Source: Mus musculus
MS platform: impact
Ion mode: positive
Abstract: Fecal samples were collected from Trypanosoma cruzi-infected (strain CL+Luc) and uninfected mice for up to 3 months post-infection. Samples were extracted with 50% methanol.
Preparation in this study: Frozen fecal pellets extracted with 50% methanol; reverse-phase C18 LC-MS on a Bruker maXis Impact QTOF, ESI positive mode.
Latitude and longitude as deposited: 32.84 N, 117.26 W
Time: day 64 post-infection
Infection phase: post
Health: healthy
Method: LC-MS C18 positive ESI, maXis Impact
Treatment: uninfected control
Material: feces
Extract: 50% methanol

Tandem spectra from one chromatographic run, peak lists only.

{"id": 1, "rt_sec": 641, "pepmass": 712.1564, "mz_values": [117.095,380.250,388.247,389.253,405.250,409.271,417.267,438.290,446.290,447.296,467.312,475.310,504.331,504.836,505.337,533.353,563.379,621.423,637.416,679.468,695.458,712.156], "intensity_values": [6,4,5,5,5,5,6,5,7,8,5,6,6,4,7,5,6,7,5,5,6,100]}

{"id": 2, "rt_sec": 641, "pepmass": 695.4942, "mz_values": [115.080,117.095,157.125,175.137,389.255,395.255,409.271,419.265,424.275,438.293,447.296,453.296,467.311,477.307,505.339,535.349,563.380,593.393,621.421,651.432,679.463,692.473], "intensity_values": [52,94,53,87,70,55,54,61,58,66,100,59,56,67,91,62,66,63,93,83,87,62]}

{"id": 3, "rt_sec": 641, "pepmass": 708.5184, "mz_values": [117.096,175.137,388.247,389.254,405.250,409.272,417.268,438.293,446.291,447.295,463.290,467.312,475.311,504.331,505.337,563.379,621.421,637.417,679.463,695.460,706.478,706.812], "intensity_values": [98,85,58,76,67,64,70,64,88,100,56,55,74,72,86,84,88,64,90,72,76,56]}

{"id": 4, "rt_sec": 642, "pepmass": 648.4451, "mz_values": [117.095,175.137,313.202,331.212,351.228,380.249,389.253,409.270,409.773,438.291,438.793,447.295,467.312,467.814,496.334,505.337,525.354,563.378,621.420,622.425,645.682,648.446], "intensity_values": [4,3,3,3,2,5,8,6,3,7,3,9,6,3,4,8,3,7,9,3,3,100]}

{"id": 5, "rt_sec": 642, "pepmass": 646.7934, "mz_values": [117.096,175.137,313.201,331.212,371.243,380.248,389.253,409.270,409.772,438.291,438.792,447.295,448.297,467.312,467.814,496.333,505.337,525.353,563.378,564.381,621.421,622.424], "intensity_values": [47,36,30,27,25,41,78,51,26,64,28,100,26,57,28,40,92,29,79,26,91,33]}

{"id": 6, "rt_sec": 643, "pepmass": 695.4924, "mz_values": [117.095,157.126,175.137,233.177,361.222,389.253,409.269,419.264,424.275,438.290,447.295,453.296,467.312,477.307,482.316,505.337,535.346,563.379,593.387,621.420,651.431,679.462], "intensity_values": [100,52,80,48,47,62,56,71,55,50,79,68,53,65,60,78,61,62,55,82,59,72]}

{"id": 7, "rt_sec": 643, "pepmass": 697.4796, "mz_values": [117.095,175.136,361.223,389.254,395.256,409.270,419.264,424.274,438.290,447.295,453.297,467.311,477.304,482.318,496.333,505.338,511.338,563.379,621.420,651.432,679.464,697.480], "intensity_values": [6,5,5,5,5,6,6,8,6,7,8,5,5,6,5,6,6,6,7,5,7,100]}

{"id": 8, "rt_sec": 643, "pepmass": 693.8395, "mz_values": [117.096,175.136,361.222,389.255,395.254,409.269,419.263,424.276,438.292,447.296,453.298,467.311,477.305,482.317,505.338,511.339,535.346,563.379,593.388,621.420,651.431,679.462], "intensity_values": [100,68,57,86,55,67,87,94,80,100,83,63,80,79,74,78,59,91,63,79,67,99]}

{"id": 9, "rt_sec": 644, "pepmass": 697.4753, "mz_values": [117.095,380.246,389.250,395.251,409.267,419.262,424.274,438.289,447.292,453.293,467.311,477.302,482.314,505.333,511.334,540.358,563.377,593.385,621.417,651.426,679.460,697.475], "intensity_values": [7,5,6,6,5,6,7,6,8,7,6,5,7,6,6,4,6,4,6,6,7,100]}

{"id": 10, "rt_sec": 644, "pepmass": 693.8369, "mz_values": [117.094,175.136,361.219,389.251,395.253,409.268,419.261,424.273,438.287,447.292,453.294,467.311,477.301,482.316,505.335,511.336,535.342,563.377,593.386,621.417,651.427,679.461], "intensity_values": [90,81,61,81,59,69,72,85,65,100,83,71,69,84,75,53,56,73,61,83,73,89]}

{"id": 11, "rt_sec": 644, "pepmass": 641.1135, "mz_values": [115.079,117.095,157.126,175.135,186.127,233.177,331.210,351.226,371.241,380.247,389.251,409.268,438.288,438.789,447.292,467.308,496.332,505.333,506.336,525.348,563.374,621.417], "intensity_values": [23,62,29,56,22,25,23,23,23,37,85,50,62,26,100,48,34,96,21,27,79,81]}

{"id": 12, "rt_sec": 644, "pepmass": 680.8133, "mz_values": [117.095,175.136,389.253,402.259,431.281,433.280,447.293,491.318,505.334,549.358,563.377,607.402,665.445,677.459,677.708,677.794,677.958,678.128,678.208,678.457,678.698,678.947], "intensity_values": [38,26,30,24,23,25,39,25,32,28,27,26,28,95,100,54,74,33,49,62,41,39]}

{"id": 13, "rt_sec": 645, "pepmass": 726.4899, "mz_values": [99.085,117.095,157.126,175.136,389.250,409.269,410.258,439.279,439.779,447.292,468.304,496.326,497.321,505.335,526.342,555.365,563.377,621.416,679.457,681.436,724.985,726.491], "intensity_values": [5,8,5,7,7,6,5,8,4,6,6,5,5,8,7,4,4,5,7,4,10,100]}

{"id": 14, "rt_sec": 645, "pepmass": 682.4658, "mz_values": [117.095,175.136,375.234,389.250,402.260,409.267,431.281,433.277,438.289,447.294,460.300,467.310,489.322,491.321,505.335,549.360,563.376,607.402,621.418,665.446,679.460,682.465], "intensity_values": [7,4,4,5,5,5,6,6,4,6,5,5,5,5,7,4,5,5,5,5,8,100]}

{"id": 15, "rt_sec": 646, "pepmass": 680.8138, "mz_values": [117.095,175.136,375.236,389.252,402.260,433.278,447.293,460.304,491.319,505.333,549.362,563.376,607.401,621.418,665.447,677.456,677.709,677.790,677.960,678.212,678.455,678.700], "intensity_values": [58,40,36,43,39,47,60,46,50,44,36,52,45,45,51,82,100,41,95,45,67,46]}

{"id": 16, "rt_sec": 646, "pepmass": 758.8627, "mz_values": [87.049,99.084,115.079,117.095,157.126,175.136,233.177,389.251,403.248,433.279,438.287,447.293,490.312,505.334,519.332,563.374,621.414,679.462,737.503,755.172,755.505,755.843], "intensity_values": [41,44,38,100,57,83,52,37,40,39,43,44,38,49,44,37,38,47,59,58,56,50]}

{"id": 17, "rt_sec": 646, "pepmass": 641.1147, "mz_values": [99.085,108.090,117.094,157.124,175.136,233.177,313.200,331.211,351.226,371.241,380.247,389.252,409.270,438.288,438.792,447.293,467.310,496.328,505.334,563.376,621.419,622.419], "intensity_values": [22,27,71,23,42,29,34,27,24,30,44,76,42,53,24,100,41,30,85,71,65,22]}

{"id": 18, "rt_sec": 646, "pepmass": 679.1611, "mz_values": [117.094,175.136,375.237,380.249,389.253,402.263,409.268,431.280,433.277,438.288,447.293,460.302,467.309,489.323,491.318,496.332,505.335,563.376,607.404,621.418,665.443,677.456], "intensity_values": [64,46,42,39,58,42,42,72,64,45,68,50,50,46,47,39,53,51,52,50,52,100]}

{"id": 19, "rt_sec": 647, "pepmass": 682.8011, "mz_values": [117.095,375.235,380.247,389.251,402.261,409.269,431.281,433.278,438.289,447.294,460.303,467.310,489.323,491.321,505.336,518.344,563.379,607.403,621.419,665.446,679.461,682.802], "intensity_values": [6,6,6,8,9,7,9,8,7,10,9,7,7,6,7,6,7,6,7,7,9,100]}

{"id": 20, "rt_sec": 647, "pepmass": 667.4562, "mz_values": [117.095,175.136,313.201,351.225,380.249,389.253,409.269,409.769,438.290,438.790,447.295,467.310,496.331,505.336,525.353,554.374,563.378,621.418,648.108,648.443,648.781,667.457], "intensity_values": [9,6,5,4,7,10,8,4,10,5,15,9,8,11,5,4,9,10,12,12,6,100]}

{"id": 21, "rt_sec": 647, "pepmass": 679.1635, "mz_values": [117.095,175.136,375.237,389.253,402.261,409.268,431.282,433.278,438.288,447.292,460.303,467.310,489.322,491.319,505.335,518.345,549.360,563.377,607.402,621.418,665.445,677.458], "intensity_values": [86,54,54,69,56,66,83,78,79,92,67,65,59,69,79,48,49,66,58,64,77,100]}

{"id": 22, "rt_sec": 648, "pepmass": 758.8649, "mz_values": [87.049,99.085,117.095,157.125,175.135,233.177,389.251,432.270,447.296,461.289,467.311,490.314,505.333,519.334,548.356,563.376,621.419,679.462,725.469,737.503,755.510,755.846], "intensity_values": [48,52,95,74,100,57,65,56,74,62,49,58,75,53,50,55,69,69,48,62,72,55]}

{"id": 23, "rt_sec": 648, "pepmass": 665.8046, "mz_values": [117.095,175.136,186.128,233.178,351.226,380.248,389.252,409.269,438.289,438.791,447.294,467.310,467.810,496.333,505.335,525.352,563.377,621.419,662.784,663.120,663.454,663.790], "intensity_values": [43,32,24,23,24,31,52,37,42,26,64,39,24,44,59,28,46,54,100,96,83,26]}

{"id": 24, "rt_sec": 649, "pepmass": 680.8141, "mz_values": [117.094,175.136,375.237,389.253,402.261,409.270,431.282,433.278,438.290,447.294,460.303,467.311,489.321,491.320,505.336,549.363,563.376,607.402,621.419,665.444,677.458,677.709], "intensity_values": [90,64,67,65,52,55,53,74,61,100,68,53,55,76,85,69,71,65,71,79,52,77]}

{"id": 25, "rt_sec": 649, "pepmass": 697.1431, "mz_values": [117.095,175.136,366.233,380.247,389.253,395.253,409.269,419.262,424.273,438.289,447.295,453.295,467.311,477.303,482.317,505.336,511.338,563.379,621.417,651.429,679.461,697.143], "intensity_values": [4,3,3,3,3,3,3,4,4,4,5,4,3,3,4,3,3,3,4,3,4,100]}

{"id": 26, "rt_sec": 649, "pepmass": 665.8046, "mz_values": [117.095,175.137,313.201,380.247,389.252,409.268,409.769,438.288,438.792,447.294,448.297,467.310,467.812,496.330,496.834,505.334,525.353,563.377,621.419,662.785,663.121,663.456], "intensity_values": [51,40,29,52,77,55,29,62,38,100,27,60,32,51,27,81,36,72,79,55,56,42]}

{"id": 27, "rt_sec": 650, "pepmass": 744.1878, "mz_values": [99.084,117.095,157.125,175.136,233.177,389.250,409.268,410.260,439.281,447.292,467.308,468.301,497.322,505.337,526.344,563.376,621.416,679.462,737.501,739.480,740.835,741.169], "intensity_values": [55,100,42,81,56,38,41,45,48,55,41,44,40,52,41,50,49,58,44,47,42,42]}

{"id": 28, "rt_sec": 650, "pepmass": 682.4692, "mz_values": [117.096,375.237,380.249,389.253,402.263,409.270,431.283,433.280,438.290,447.295,460.305,467.311,489.325,491.321,505.336,549.363,563.379,607.403,621.421,665.449,679.464,682.469], "intensity_values": [5,3,3,4,5,4,5,5,4,5,5,4,4,4,4,3,4,4,4,5,5,100]}

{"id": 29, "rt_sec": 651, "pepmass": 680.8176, "mz_values": [117.095,175.137,375.238,389.253,402.263,409.270,431.283,433.279,438.291,447.294,460.302,467.311,489.323,491.319,505.337,549.363,563.378,607.405,621.420,665.448,677.711,677.963], "intensity_values": [81,69,60,72,56,57,72,72,56,100,63,50,57,68,82,65,76,76,86,79,50,55]}

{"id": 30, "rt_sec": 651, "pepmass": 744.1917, "mz_values": [115.079,117.096,157.126,175.137,233.179,389.254,391.233,410.259,439.282,447.294,467.311,468.302,497.323,505.335,563.379,621.420,679.462,681.441,737.507,739.484,740.495,740.833], "intensity_values": [52,100,46,73,53,52,47,60,61,63,50,61,48,71,60,64,66,56,58,60,50,52]}

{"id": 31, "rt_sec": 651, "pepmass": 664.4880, "mz_values": [117.095,175.137,186.129,233.178,313.202,331.212,351.229,371.244,380.249,389.254,409.270,409.772,438.292,438.793,447.295,467.312,467.812,496.333,505.337,525.354,563.379,621.421], "intensity_values": [51,38,26,25,29,32,27,26,56,72,68,28,72,34,100,72,32,56,85,35,70,95]}

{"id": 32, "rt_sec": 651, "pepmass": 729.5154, "mz_values": [99.086,117.096,157.126,175.136,233.178,389.253,405.249,417.266,438.290,446.290,447.294,463.291,475.311,505.337,533.351,563.378,621.422,679.462,695.457,726.160,726.494,726.830], "intensity_values": [37,100,44,80,35,51,39,39,36,57,58,37,44,50,42,48,46,50,45,37,62,35]}

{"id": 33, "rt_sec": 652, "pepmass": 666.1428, "mz_values": [117.096,175.137,233.179,331.212,371.245,380.249,389.255,409.270,438.292,438.793,447.297,467.314,467.815,496.333,496.836,505.338,525.355,554.375,563.380,564.384,621.421,622.425], "intensity_values": [66,43,26,26,29,43,77,57,71,32,100,62,30,52,25,92,32,26,82,27,84,33]}

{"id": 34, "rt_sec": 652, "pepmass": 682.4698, "mz_values": [117.096,175.137,375.239,389.255,402.263,409.271,431.284,433.281,438.292,447.297,460.306,467.312,489.325,491.323,505.337,549.364,563.379,607.405,621.420,665.449,679.463,682.470], "intensity_values": [5,3,4,4,4,5,4,5,4,5,5,4,4,4,4,3,4,4,5,5,6,100]}

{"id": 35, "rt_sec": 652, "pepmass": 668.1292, "mz_values": [117.095,175.137,313.202,351.229,371.244,380.250,389.254,409.271,409.773,438.291,438.793,447.297,467.313,467.815,496.334,496.836,505.338,525.355,563.381,621.422,666.453,668.129], "intensity_values": [7,5,5,5,5,7,12,11,5,12,5,15,11,5,8,5,12,6,10,12,5,100]}

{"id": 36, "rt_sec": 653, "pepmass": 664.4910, "mz_values": [117.096,175.137,313.202,331.213,351.230,371.245,380.250,389.255,409.271,409.773,438.292,438.793,447.296,467.314,467.814,496.334,496.836,505.339,525.355,554.375,563.381,621.422], "intensity_values": [50,38,27,26,30,27,54,73,64,29,78,32,100,73,29,55,26,81,39,27,67,85]}

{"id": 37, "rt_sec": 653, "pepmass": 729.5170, "mz_values": [99.086,117.096,157.126,175.137,233.179,388.248,389.254,409.271,417.269,438.291,446.289,447.296,463.290,475.310,504.331,505.337,563.378,621.422,637.417,679.465,695.458,726.494], "intensity_values": [46,100,43,73,46,37,52,41,46,50,54,67,42,55,57,60,59,57,43,55,46,38]}

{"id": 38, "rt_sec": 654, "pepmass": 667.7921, "mz_values": [117.095,175.136,313.201,351.227,371.242,380.248,389.252,409.269,409.771,438.290,438.791,447.294,467.311,467.812,496.332,496.834,505.335,525.352,563.376,621.419,622.423,667.792], "intensity_values": [5,4,3,3,3,6,8,7,3,8,4,10,8,4,5,3,8,4,8,8,3,100]}

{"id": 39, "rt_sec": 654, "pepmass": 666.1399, "mz_values": [117.095,175.136,186.128,233.178,313.201,331.211,351.227,380.248,389.253,409.268,409.770,438.289,438.790,447.294,467.311,467.813,496.331,505.336,525.353,563.378,621.419,622.421], "intensity_values": [53,45,29,26,28,26,29,47,73,59,27,65,37,100,59,33,52,85,39,83,89,30]}

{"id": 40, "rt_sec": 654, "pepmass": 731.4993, "mz_values": [117.095,175.136,388.245,389.252,405.247,409.269,417.267,438.292,446.287,447.294,463.290,467.310,475.306,496.331,504.329,505.334,533.350,563.376,621.421,679.461,695.457,731.500], "intensity_values": [7,4,5,6,4,6,7,6,8,8,4,6,7,5,7,8,5,6,6,6,5,100]}

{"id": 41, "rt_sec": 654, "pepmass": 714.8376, "mz_values": [117.095,175.136,233.178,380.249,389.254,395.254,419.264,424.274,447.293,453.296,477.304,482.314,505.336,563.374,621.420,651.431,667.791,679.459,709.472,711.481,711.819,712.154], "intensity_values": [100,48,39,46,50,45,46,60,69,41,48,43,57,51,46,41,53,56,49,51,67,55]}

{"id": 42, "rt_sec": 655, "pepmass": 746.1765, "mz_values": [117.095,157.125,175.136,381.238,389.252,409.270,410.259,438.291,439.279,447.293,467.310,468.300,496.330,497.321,505.336,526.347,555.363,563.377,621.417,679.461,737.503,746.176], "intensity_values": [6,5,4,5,6,6,6,5,6,7,5,6,7,7,6,6,6,6,7,6,7,100]}

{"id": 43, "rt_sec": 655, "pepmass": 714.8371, "mz_values": [117.095,175.136,389.252,395.253,419.261,424.273,438.288,447.293,453.294,467.311,477.304,482.314,505.334,511.335,563.376,593.387,621.419,651.429,667.456,667.790,679.459,709.471], "intensity_values": [100,89,58,55,58,70,66,86,66,51,57,65,74,56,73,58,65,55,56,52,85,61]}

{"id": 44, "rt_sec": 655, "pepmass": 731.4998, "mz_values": [117.095,380.249,388.245,389.254,405.247,409.269,417.265,438.289,446.287,447.293,463.290,467.311,475.307,504.327,505.335,533.348,562.372,563.376,621.418,679.461,695.454,731.500], "intensity_values": [6,5,6,6,5,5,6,6,7,8,4,6,8,7,7,5,4,5,6,7,5,100]}

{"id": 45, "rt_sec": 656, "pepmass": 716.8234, "mz_values": [117.095,380.246,389.253,395.253,409.268,419.265,424.274,438.290,447.293,453.295,453.797,467.311,482.314,505.335,511.336,621.417,651.429,679.460,709.473,714.234,714.483,716.824], "intensity_values": [7,5,6,6,7,7,8,6,8,8,5,7,7,6,6,6,5,6,6,6,6,100]}

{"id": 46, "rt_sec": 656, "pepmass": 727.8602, "mz_values": [117.095,175.137,389.253,409.268,417.267,438.290,446.287,447.294,463.288,467.311,475.307,504.331,505.335,533.351,562.370,563.376,621.418,679.464,695.456,725.240,725.489,725.822], "intensity_values": [100,69,77,63,65,67,96,94,54,60,80,73,82,60,56,70,71,72,59,52,69,62]}

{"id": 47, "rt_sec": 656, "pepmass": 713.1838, "mz_values": [117.095,175.137,380.248,389.254,395.253,409.269,419.264,424.274,438.291,447.295,453.295,467.312,482.316,496.329,505.335,511.336,563.376,593.387,621.419,651.431,679.460,709.471], "intensity_values": [94,86,65,79,67,86,72,95,92,100,92,74,92,66,78,67,83,65,86,63,84,95]}

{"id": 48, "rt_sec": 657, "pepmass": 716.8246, "mz_values": [117.095,380.248,389.254,395.253,409.269,419.263,424.273,438.289,447.294,453.296,467.309,477.306,482.317,505.337,511.338,563.377,621.421,651.431,679.461,709.473,714.234,716.825], "intensity_values": [6,5,6,5,6,6,6,6,7,9,6,5,7,6,6,5,6,5,7,5,6,100]}

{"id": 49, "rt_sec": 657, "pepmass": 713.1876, "mz_values": [117.095,175.137,389.254,395.255,409.271,419.264,424.274,438.289,447.294,453.296,467.312,477.305,482.315,505.336,511.337,535.346,540.357,563.378,621.418,651.433,679.461,709.474], "intensity_values": [100,76,70,78,76,78,89,80,98,79,76,61,98,77,74,62,71,66,76,67,90,95]}

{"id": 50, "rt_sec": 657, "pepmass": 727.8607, "mz_values": [117.095,175.136,389.252,405.247,409.269,417.266,438.289,446.287,447.292,467.311,475.308,496.333,504.328,505.335,533.351,563.378,621.420,679.464,695.457,725.242,725.490,726.158], "intensity_values": [84,79,72,57,56,68,87,92,100,62,76,57,60,73,62,82,62,83,72,69,98,62]}

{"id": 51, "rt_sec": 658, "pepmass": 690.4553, "mz_values": [667.459,667.793,668.127,668.459,668.793,669.131,671.199,671.441,671.712,686.805,687.138,687.474,687.809,688.141,688.467,688.718], "intensity_values": [100,98,71,32,13,6,3,5,4,22,32,24,9,7,4,5]}

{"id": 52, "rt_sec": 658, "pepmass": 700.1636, "mz_values": [117.095,175.137,389.254,409.269,431.284,433.280,447.294,460.303,467.309,489.322,491.318,505.335,563.377,607.404,621.420,679.465,682.133,682.465,696.809,697.144,697.477,697.809], "intensity_values": [49,35,25,33,36,32,31,33,27,27,27,39,33,25,37,34,33,37,64,100,52,30]}

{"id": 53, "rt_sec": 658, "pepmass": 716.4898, "mz_values": [117.095,175.136,389.252,395.254,409.270,419.264,424.273,438.290,447.295,453.294,467.310,477.303,482.315,496.332,505.336,511.335,563.377,621.417,651.428,679.460,709.472,716.491], "intensity_values": [5,4,4,3,4,5,5,4,5,5,5,4,5,3,4,4,4,4,4,5,4,100]}

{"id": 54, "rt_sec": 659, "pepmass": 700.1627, "mz_values": [117.095,175.136,233.177,375.237,389.253,402.262,409.268,431.279,433.279,438.292,447.296,460.302,489.323,496.331,505.333,563.376,621.418,665.445,679.461,696.808,697.143,697.477], "intensity_values": [86,71,47,48,56,45,67,71,67,61,74,62,53,62,65,64,59,58,80,65,100,57]}

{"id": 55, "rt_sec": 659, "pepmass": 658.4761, "mz_values": [117.095,157.125,175.136,233.177,351.228,380.248,389.252,409.268,438.290,438.792,447.294,467.310,496.331,505.333,525.351,563.375,621.422,655.448,655.696,655.946,656.198,656.448], "intensity_values": [49,17,35,18,17,24,38,45,35,19,69,40,30,55,18,40,29,84,100,81,36,35]}

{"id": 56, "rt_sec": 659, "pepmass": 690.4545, "mz_values": [117.096,175.135,438.288,447.299,491.320,505.335,667.457,667.791,668.127,668.461,668.796,669.131,670.954,671.198,671.442,686.803,687.139,687.474,687.807,688.144,688.471,688.718], "intensity_values": [7,5,5,4,3,4,81,84,54,33,14,5,4,4,4,61,100,74,33,12,6,3]}

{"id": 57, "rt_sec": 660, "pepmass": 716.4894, "mz_values": [117.095,175.137,389.252,395.252,409.269,419.262,424.272,438.288,447.294,453.296,467.310,482.317,505.335,511.338,540.357,563.376,621.420,651.430,679.461,709.472,714.230,716.490], "intensity_values": [5,3,3,3,4,3,4,4,4,5,4,5,4,4,3,4,4,3,5,4,4,100]}

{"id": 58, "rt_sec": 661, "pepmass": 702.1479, "mz_values": [117.095,373.241,375.236,389.252,402.260,409.268,431.282,433.277,438.290,447.293,460.304,467.311,489.322,491.321,496.330,505.337,518.344,563.379,621.419,665.443,679.461,702.149], "intensity_values": [9,5,6,8,8,8,10,8,8,9,9,7,9,7,7,6,6,6,7,6,7,100]}

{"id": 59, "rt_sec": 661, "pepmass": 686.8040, "mz_values": [115.079,117.095,175.136,380.246,389.250,409.268,438.290,438.790,447.294,467.308,496.331,505.333,525.350,554.372,563.376,621.418,667.457,667.791,668.125,668.463,679.462,686.803], "intensity_values": [4,9,6,9,10,11,11,5,12,9,9,11,6,6,10,8,28,26,16,6,12,100]}

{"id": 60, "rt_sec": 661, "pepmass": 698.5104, "mz_values": [117.095,175.136,375.238,380.247,389.251,402.262,409.269,431.280,433.279,438.289,447.293,460.302,467.311,489.320,491.320,496.333,505.335,563.379,607.403,621.419,665.446,679.462], "intensity_values": [100,86,71,58,68,84,72,77,84,91,96,99,86,80,64,70,81,68,62,75,68,87]}

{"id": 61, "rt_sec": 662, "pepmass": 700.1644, "mz_values": [117.095,175.136,375.237,389.254,402.263,409.269,431.281,433.280,438.291,447.295,460.305,467.314,489.324,491.321,505.337,518.345,549.360,563.378,607.406,621.421,665.449,679.464], "intensity_values": [99,67,75,82,69,67,76,89,89,100,90,71,74,84,85,57,70,66,60,83,90,83]}

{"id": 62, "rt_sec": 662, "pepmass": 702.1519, "mz_values": [117.095,175.137,389.252,402.262,409.270,431.282,433.280,438.289,447.294,460.304,467.310,489.323,491.321,496.332,505.337,518.346,563.380,607.406,621.420,665.447,679.462,702.152], "intensity_values": [8,5,5,6,8,8,7,8,8,8,6,8,6,6,6,6,6,5,6,6,8,100]}

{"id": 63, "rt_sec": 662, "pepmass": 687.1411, "mz_values": [117.095,175.137,380.250,389.253,409.270,409.772,438.291,438.793,447.295,467.311,467.813,496.332,505.336,525.356,563.378,621.420,667.459,667.797,668.128,679.462,680.468,687.141], "intensity_values": [6,5,7,8,9,4,9,4,12,8,5,7,10,4,8,9,8,9,5,10,5,100]}
